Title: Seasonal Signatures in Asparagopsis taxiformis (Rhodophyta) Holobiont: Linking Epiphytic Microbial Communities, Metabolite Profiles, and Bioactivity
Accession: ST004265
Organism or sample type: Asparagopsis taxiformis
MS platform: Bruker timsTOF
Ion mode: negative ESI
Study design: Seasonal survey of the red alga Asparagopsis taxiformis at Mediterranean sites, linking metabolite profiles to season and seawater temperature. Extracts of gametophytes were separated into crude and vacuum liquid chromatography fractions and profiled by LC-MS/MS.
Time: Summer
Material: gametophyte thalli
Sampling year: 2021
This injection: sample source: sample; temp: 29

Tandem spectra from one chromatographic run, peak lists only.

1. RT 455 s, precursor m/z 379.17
126.90[100] / 379.35[89]

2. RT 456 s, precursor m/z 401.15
243.20[100]

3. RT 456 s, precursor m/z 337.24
101.10[97] / 152.08[70] / 179.07[65] / 209.15[100] / 209.16[51] / 337.20[53] / 337.24[53]

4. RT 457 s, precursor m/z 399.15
297.24[100] / 339.20[51]

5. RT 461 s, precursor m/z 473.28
473.28[100]

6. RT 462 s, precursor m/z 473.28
473.26[26] / 473.28[100]

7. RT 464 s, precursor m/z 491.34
183.14[17] / 347.29[25] / 347.31[19] / 361.31[100] / 362.31[72] / 363.32[20] / 383.33[37] / 384.34[41] / 399.33[87]

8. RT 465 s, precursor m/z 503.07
126.90[100] / 373.30[94]

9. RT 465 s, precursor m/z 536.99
274.83[100] / 300.88[93]

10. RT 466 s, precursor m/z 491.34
249.14[15] / 361.31[100] / 362.31[34] / 383.33[39] / 399.33[81] / 400.33[20] / 417.34[25] / 418.35[17] / 419.35[16]

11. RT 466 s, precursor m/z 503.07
373.31[100]

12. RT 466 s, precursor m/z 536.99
126.90[100]

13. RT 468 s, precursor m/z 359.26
120.58[44] / 227.17[52] / 259.17[100] / 260.18[41] / 311.26[73] / 359.27[95]

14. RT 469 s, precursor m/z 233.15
233.15[100]

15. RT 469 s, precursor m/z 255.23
255.23[100]

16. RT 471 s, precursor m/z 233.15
233.15[100]

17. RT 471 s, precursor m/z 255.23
255.23[100]

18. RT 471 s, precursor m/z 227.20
103.83[50] / 227.20[100]

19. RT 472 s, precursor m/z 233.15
218.13[2] / 233.15[100]

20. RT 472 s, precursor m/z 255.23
255.00[5] / 255.23[100]

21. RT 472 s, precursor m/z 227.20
126.91[35] / 227.20[100]

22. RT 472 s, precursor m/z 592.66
160.84[98] / 163.95[100]

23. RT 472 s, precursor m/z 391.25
219.13[29] / 219.14[32] / 220.15[100] / 221.15[34] / 231.18[24] / 247.17[37] / 345.24[28]

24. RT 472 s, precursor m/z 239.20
221.06[100]

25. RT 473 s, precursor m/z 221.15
221.15[100]

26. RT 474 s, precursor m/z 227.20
227.20[100]

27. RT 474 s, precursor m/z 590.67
126.91[100] / 160.84[34] / 301.11[29]

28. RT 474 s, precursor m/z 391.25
162.07[24] / 219.14[49] / 220.15[100] / 231.17[31] / 389.22[23]

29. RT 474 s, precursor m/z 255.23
177.13[4] / 227.77[6] / 246.61[5] / 255.23[100]

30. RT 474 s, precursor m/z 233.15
233.15[100]

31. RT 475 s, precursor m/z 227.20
122.97[2] / 227.20[100]

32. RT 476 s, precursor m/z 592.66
126.90[100] / 252.75[34]

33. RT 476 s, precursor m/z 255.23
237.21[4] / 255.23[100]

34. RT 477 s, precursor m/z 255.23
255.23[100]

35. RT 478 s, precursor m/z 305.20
219.09[100] / 236.94[21] / 289.17[86] / 290.16[23] / 305.20[98]

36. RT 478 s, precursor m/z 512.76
126.91[100] / 170.85[67] / 470.24[68]

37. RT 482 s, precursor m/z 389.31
157.71[5] / 227.20[100] / 228.21[10] / 329.29[12]

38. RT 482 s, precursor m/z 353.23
194.06[75] / 353.24[100]

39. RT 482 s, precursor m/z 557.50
126.91[1] / 138.97[1] / 227.20[100] / 228.20[16] / 241.22[1] / 294.84[1]

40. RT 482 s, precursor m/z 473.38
473.28[74] / 473.39[100]

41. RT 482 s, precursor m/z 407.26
389.25[100] / 390.26[45] / 407.26[76]

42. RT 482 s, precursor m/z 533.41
126.91[41] / 227.20[100] / 228.21[35] / 473.39[57] / 474.39[37]

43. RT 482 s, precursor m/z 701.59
126.90[63] / 227.20[100] / 476.28[20] / 641.54[21] / 641.57[86] / 642.57[64] / 643.57[26]

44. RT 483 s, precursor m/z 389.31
227.20[100] / 329.29[17]

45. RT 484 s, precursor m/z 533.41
126.91[28] / 219.08[11] / 227.20[51] / 228.21[17] / 473.39[100] / 474.39[31]

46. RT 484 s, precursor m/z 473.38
473.38[100]

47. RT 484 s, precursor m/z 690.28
116.97[19] / 126.91[62] / 216.84[19] / 284.26[100]

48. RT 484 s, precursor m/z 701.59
126.91[65] / 227.20[58] / 293.18[30] / 305.00[29] / 312.29[69] / 456.27[25] / 641.56[100] / 642.57[79] / 643.56[31]

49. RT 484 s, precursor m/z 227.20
108.44[1] / 126.91[2] / 227.20[100]

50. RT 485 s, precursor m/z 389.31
227.20[94] / 228.21[100] / 329.28[37]

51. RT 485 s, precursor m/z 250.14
250.15[100]
